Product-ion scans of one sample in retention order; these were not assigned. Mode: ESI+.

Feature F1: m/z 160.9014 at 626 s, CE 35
50.733 <39> 54.732 <42> 54.934 <43> 55.312 <49> 86.125 <47> 97.091 <43> 160.902 <100>

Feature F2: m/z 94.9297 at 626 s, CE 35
50.581 <91> 52.408 <91> 55.402 <89> 59.296 <84> 60.213 <86> 60.594 <84> 62.945 <85> 64.456 <100> 78.923 <96> 85.421 <87>

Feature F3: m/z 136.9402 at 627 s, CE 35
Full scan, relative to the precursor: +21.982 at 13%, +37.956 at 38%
69.017 <29> 81.070 <100> 95.086 <40> 134.037 <31>

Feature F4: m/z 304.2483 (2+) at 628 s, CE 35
56.422 <8> 69.070 <73> 69.542 <9> 96.771 <9> 104.470 <9> 108.083 <9> 111.117 <100> 112.896 <20> 114.893 <11> 124.440 <8> 134.026 <8> 146.308 <9> 152.849 <8> 181.987 <9> 187.851 <8> 199.170 <24> 215.808 <9> 294.508 <12> 358.605 <11> 361.792 <10> 394.686 <10>

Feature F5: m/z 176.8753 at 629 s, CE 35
51.292 <10> 89.173 <11> 105.835 <10> 122.779 <11> 176.876 <100>

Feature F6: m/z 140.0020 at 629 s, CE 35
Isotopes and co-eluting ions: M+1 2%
60.924 <52> 63.062 <48> 69.034 <100> 75.042 <58> 107.895 <60>

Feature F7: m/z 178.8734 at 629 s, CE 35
88.022 <100> 129.985 <48> 155.055 <39> 178.874 <87>

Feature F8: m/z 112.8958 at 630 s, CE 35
89.869 <46> 95.989 <49> 112.896 <100>

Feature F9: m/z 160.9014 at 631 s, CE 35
52.942 <28> 59.938 <31> 65.032 <34> 85.993 <31> 102.082 <31> 105.964 <28> 114.012 <27> 160.902 <100>

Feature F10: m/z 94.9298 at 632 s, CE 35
76.704 <85> 87.916 <100>

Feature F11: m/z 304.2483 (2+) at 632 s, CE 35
56.451 <6> 60.312 <7> 66.377 <7> 69.070 <56> 77.422 <6> 111.117 <100> 112.896 <21> 114.893 <9> 124.331 <6> 125.783 <6> 160.902 <7> 175.368 <7> 180.328 <6> 199.170 <19> 205.969 <6> 207.634 <7> 286.260 <7> 318.602 <8> 378.070 <6> 558.781 <7>

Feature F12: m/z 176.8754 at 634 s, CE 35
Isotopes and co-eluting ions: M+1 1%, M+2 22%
66.902 <14> 70.014 <13> 119.118 <12> 176.876 <100>

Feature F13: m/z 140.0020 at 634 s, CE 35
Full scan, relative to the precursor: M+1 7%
58.974 <37> 69.034 <100> 107.055 <40>

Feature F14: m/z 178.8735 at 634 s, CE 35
59.065 <59> 88.022 <99> 97.121 <67> 178.874 <100>

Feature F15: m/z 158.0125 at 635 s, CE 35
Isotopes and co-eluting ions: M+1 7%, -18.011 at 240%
52.948 <39> 58.065 <100> 65.004 <30> 116.987 <36>

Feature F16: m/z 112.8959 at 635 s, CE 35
68.932 <64> 80.870 <89> 96.051 <67> 112.896 <100>

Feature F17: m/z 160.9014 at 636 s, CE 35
56.697 <32> 57.060 <36> 73.787 <32> 84.448 <33> 86.283 <35> 90.225 <37> 98.700 <34> 119.658 <35> 149.252 <35> 149.496 <37> 160.902 <100>

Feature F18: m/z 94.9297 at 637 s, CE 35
52.783 <87> 57.249 <98> 59.595 <89> 66.597 <84> 72.752 <93> 74.421 <90> 74.777 <83> 85.999 <100> 91.348 <98>

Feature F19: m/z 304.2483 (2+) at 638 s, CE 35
51.847 <6> 52.860 <7> 55.137 <6> 62.225 <6> 65.283 <6> 69.070 <55> 76.898 <6> 93.960 <6> 94.495 <6> 108.549 <6> 110.084 <6> 111.117 <100> 112.061 <6> 112.896 <25> 114.894 <12> 119.859 <5> 123.752 <6> 126.792 <6> 139.203 <6> 152.826 <7> 173.535 <28> 184.077 <7> 192.837 <6> 199.170 <16> 474.258 <6> 496.730 <6> 536.226 <6>

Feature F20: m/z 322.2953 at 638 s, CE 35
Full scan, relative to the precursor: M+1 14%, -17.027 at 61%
78.948 <30> 89.060 <100> 109.928 <38> 112.896 <77> 114.894 <46> 135.083 <39> 159.051 <36> 160.902 <63> 165.113 <57> 172.825 <45> 212.853 <36>

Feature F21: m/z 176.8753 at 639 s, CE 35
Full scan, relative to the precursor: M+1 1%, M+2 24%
52.862 <18> 67.296 <17> 78.488 <14> 84.805 <15> 95.505 <15> 101.004 <14> 148.223 <14> 163.222 <18> 173.527 <28> 173.528 <22> 173.549 <51> 173.559 <18> 176.876 <100>

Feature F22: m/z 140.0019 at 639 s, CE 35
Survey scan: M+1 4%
52.306 <37> 60.516 <43> 63.689 <38> 67.014 <38> 69.034 <100> 108.643 <37> 118.599 <36> 138.495 <44>

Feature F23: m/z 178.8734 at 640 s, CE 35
88.022 <52> 112.841 <47> 129.022 <41> 157.069 <50> 178.874 <100>

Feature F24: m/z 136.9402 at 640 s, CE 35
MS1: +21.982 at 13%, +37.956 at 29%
52.215 <28> 52.259 <26> 54.447 <27> 62.264 <27> 62.392 <27> 66.704 <28> 73.288 <27> 81.070 <100> 99.598 <28> 107.471 <29> 134.393 <29>

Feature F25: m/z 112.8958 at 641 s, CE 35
65.342 <74> 66.946 <91> 89.698 <72> 96.262 <75> 96.382 <81> 112.896 <100>

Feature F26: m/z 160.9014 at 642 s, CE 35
55.193 <50> 57.510 <44> 62.411 <42> 65.572 <44> 68.297 <42> 70.550 <46> 87.050 <63> 113.816 <47> 160.902 <100>

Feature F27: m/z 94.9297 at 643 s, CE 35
50.772 <79> 51.123 <76> 51.985 <74> 62.707 <100> 76.579 <91> 80.685 <95>

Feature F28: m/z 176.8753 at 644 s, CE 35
57.039 <13> 114.872 <13> 152.997 <14> 176.876 <100>

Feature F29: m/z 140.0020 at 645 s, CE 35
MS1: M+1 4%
52.063 <33> 60.047 <35> 61.905 <31> 69.034 <100> 91.129 <35>

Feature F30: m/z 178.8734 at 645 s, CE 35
54.041 <29> 88.022 <44> 118.914 <32> 131.870 <31> 178.874 <100>

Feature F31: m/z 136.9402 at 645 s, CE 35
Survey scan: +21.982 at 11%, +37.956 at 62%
52.913 <35> 81.070 <100> 95.086 <36> 99.974 <37>

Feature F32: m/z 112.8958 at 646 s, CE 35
52.626 <96> 62.367 <85> 97.817 <79> 102.673 <66> 108.823 <74> 112.896 <100>

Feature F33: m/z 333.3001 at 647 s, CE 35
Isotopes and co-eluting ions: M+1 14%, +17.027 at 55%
59.049 <83> 78.845 <86> 109.376 <55> 115.814 <58> 176.876 <100> 197.606 <60> 277.625 <65>

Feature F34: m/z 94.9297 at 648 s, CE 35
52.495 <97> 79.159 <94> 82.499 <94> 87.522 <89> 88.807 <100> 91.678 <89>

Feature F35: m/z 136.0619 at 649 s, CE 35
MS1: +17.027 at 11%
119.036 <24> 136.062 <100>

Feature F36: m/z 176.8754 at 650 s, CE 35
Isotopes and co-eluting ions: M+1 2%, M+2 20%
54.932 <13> 80.019 <12> 84.001 <14> 176.876 <100>

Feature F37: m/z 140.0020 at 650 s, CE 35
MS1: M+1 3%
51.918 <45> 52.016 <47> 64.032 <51> 69.034 <100>

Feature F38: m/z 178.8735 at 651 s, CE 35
50.797 <73> 54.850 <84> 60.550 <79> 61.197 <72> 70.018 <69> 71.622 <60> 77.332 <65> 81.188 <74> 81.819 <68> 85.615 <70> 88.022 <100> 91.420 <82> 132.432 <69> 140.408 <67> 178.874 <79>

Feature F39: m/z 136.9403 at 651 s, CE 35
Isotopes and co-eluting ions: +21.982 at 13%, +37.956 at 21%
74.958 <39> 81.070 <100> 95.086 <60> 107.068 <38>

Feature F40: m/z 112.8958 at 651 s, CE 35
61.950 <52> 69.068 <63> 112.896 <100>

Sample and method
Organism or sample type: Vibrio cholerae
MS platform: Thermo Fusion Orbitrap
This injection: method: hilic pos; material: bacterial cells; strain: N16961 background; sample source: Bacterial origin; factor: mutanat
Title: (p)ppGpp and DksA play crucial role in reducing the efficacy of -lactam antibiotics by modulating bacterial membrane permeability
